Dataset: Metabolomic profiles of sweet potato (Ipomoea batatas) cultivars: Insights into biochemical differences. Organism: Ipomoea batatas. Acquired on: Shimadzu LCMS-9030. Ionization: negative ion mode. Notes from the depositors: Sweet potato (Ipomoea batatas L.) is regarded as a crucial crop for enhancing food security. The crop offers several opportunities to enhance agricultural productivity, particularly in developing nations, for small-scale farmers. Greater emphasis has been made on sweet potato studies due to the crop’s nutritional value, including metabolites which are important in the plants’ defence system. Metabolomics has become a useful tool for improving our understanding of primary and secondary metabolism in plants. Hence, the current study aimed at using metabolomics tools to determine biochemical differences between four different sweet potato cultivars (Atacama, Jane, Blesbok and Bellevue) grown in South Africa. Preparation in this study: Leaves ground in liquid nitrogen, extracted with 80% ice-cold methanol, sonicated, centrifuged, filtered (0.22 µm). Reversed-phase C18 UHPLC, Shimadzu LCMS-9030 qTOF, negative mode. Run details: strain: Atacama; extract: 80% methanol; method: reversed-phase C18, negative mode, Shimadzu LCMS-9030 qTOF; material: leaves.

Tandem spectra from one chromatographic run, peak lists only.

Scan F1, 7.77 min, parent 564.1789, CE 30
312.7868:181 279.9464:665 249.9337:878 206.9146:397 205.9435:797 177.9117:999 116.9275:673

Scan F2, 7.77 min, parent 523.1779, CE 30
523.1784:488 505.1696:91 475.1539:97 411.1853:121 393.1687:59 355.1589:163 267.9483:173 266.9365:216 255.2333:191 252.9203:94 250.9432:67 249.9347:193 236.9277:84 210.9108:179 206.9134:51 196.9137:50 196.8938:75 194.9160:501 193.9076:611 180.8998:83 178.9204:233 178.8847:441 164.9047:999 163.8972:151 150.9800:127 110.9846:87 100.9326:126

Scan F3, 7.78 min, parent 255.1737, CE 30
172.8238:999

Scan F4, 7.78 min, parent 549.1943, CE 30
549.1966:903 255.2329:888 210.9107:478 194.9177:999 193.9098:530 164.9039:598 151.0179:293

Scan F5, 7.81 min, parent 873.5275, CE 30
449.2681:999 423.2519:730 281.2482:505 255.2326:355 163.8542:29

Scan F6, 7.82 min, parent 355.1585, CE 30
116.9280:999 100.9324:166

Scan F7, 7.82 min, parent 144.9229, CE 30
100.9335:999

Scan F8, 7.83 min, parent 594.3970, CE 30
594.3960:469 338.1554:999 292.1492:76 255.2334:185

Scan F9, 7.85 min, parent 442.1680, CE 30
353.1838:999 340.1709:440 309.1871:451

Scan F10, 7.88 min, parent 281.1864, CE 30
174.4256:999

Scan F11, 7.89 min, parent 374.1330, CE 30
135.9027:702 118.8990:730 103.9122:999

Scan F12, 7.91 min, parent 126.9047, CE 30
126.9047:999
